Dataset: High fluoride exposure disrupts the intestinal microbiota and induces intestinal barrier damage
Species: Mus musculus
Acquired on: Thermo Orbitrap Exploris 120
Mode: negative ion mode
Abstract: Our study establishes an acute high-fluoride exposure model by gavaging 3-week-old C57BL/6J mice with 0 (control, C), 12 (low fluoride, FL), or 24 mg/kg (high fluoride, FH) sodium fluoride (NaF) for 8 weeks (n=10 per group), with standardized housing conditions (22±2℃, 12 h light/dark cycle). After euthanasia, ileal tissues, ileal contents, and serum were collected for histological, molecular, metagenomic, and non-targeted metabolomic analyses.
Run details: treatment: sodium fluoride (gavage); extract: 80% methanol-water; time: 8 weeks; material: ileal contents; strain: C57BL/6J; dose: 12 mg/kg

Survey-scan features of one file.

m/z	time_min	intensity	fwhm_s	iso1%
446.236	5.08	4.2e5	3	45
729.257	5.08	4.0e5	3	54
489.321	5.08	3.5e5	3	-
749.578	5.09	2.0e6	2	46
553.268	5.09	1.7e6	2	30
453.739	5.09	1.6e6	2	50
471.310	5.09	1.4e6	2	28
461.168	5.09	1.3e6	3	20
381.225	5.09	1.2e6	3	26
432.137	5.09	7.9e5	3	31
481.338	5.09	7.1e5	2	23
535.259	5.09	6.3e5	2	-
440.290	5.09	5.6e5	2	31
513.088	5.09	5.1e5	2	46
583.261	5.09	4.4e5	2	-
536.261	5.09	3.6e5	1	-
627.483	5.09	2.0e6	2	45
605.332	5.09	9.2e5	3	35
398.200	5.09	8.1e5	9	26
474.079	5.09	6.6e5	2	23
376.233	5.09	3.9e5	3	-
917.473	5.10	1.1e6	3	44
623.379	5.10	4.7e5	10	-
796.533	5.10	3.9e5	50	-
635.379	5.10	1.4e6	3	39
293.211	5.10	7.1e5	3	27
347.198	5.10	5.0e5	4	31
359.224	5.11	1.6e6	3	22
411.201	5.11	4.8e5	4	-
495.311	5.11	4.6e5	2	-
773.578	5.11	4.5e5	1	48
359.206	5.11	2.1e6	2	21
384.274	5.11	7.1e5	3	28
577.269	5.11	4.6e5	2	42
384.220	5.11	4.5e5	3	-
480.278	5.12	1.6e6	11	-
699.467	5.12	6.0e5	1	35
893.522	5.12	4.5e5	2	60
771.452	5.13	2.1e6	2	41
421.199	5.13	1.8e6	2	25
533.153	5.13	4.9e5	3	29
483.153	5.13	4.4e5	3	-
481.734	5.13	3.8e5	3	40
591.353	5.13	1.4e6	3	42
465.322	5.13	1.4e6	2	34
448.218	5.13	1.2e6	3	21
489.731	5.13	1.1e6	3	52
503.158	5.13	9.7e5	3	32
453.210	5.13	9.6e5	3	22
623.342	5.13	7.3e5	3	32
335.222	5.13	5.0e5	3	27
525.140	5.13	4.5e5	2	32
493.316	5.13	3.8e5	3	35
115.920	5.13	2.8e6	3	-
539.285	5.13	1.6e6	2	32
503.321	5.13	6.4e5	3	32
637.358	5.13	5.6e5	3	41
447.311	5.13	3.6e5	3	-
551.286	5.14	9.6e5	3	36
645.493	5.14	2.5e6	3	41
511.273	5.14	1.2e6	9	-
745.418	5.14	3.5e5	3	60
575.285	5.15	1.9e6	3	36
397.222	5.15	1.0e6	2	20
609.399	5.15	3.6e5	3	34
637.394	5.16	6.0e5	6	46
524.232	5.16	1.3e6	8	26
563.231	5.16	8.1e5	3	39
581.332	5.16	6.0e5	3	35
509.311	5.16	4.8e5	3	54
485.348	5.16	4.1e5	2	-
309.206	5.18	2.1e6	5	21
426.321	5.18	1.9e6	2	31
192.928	5.18	9.8e5	29	-
445.295	5.18	9.6e5	2	31
328.161	5.18	9.5e5	13	40
227.107	5.18	8.8e5	2	13
526.248	5.18	5.2e5	2	-
491.301	5.18	3.5e5	3	-
560.231	5.18	8.3e5	3	49
595.384	5.18	7.1e5	3	39
411.333	5.19	1.6e6	2	22
583.348	5.19	1.1e6	4	31
625.394	5.19	5.6e5	3	39
461.349	5.20	2.6e6	2	29
513.289	5.20	6.1e5	23	-
194.924	5.20	3.7e5	48	-
321.206	5.20	4.5e5	2	21
160.935	5.20	3.8e5	28	-
631.348	5.21	2.6e6	3	37
351.216	5.21	3.8e5	4	-
181.071	5.21	4.0e5	99	-
621.399	5.21	3.9e5	5	46
413.217	5.22	4.8e5	3	24
619.348	5.22	3.2e6	3	38
115.920	5.22	2.9e6	2	-
283.191	5.22	1.3e6	2	21
917.473	5.22	9.2e5	3	48
660.166	5.22	6.5e5	7	43
335.222	5.22	6.2e5	3	25
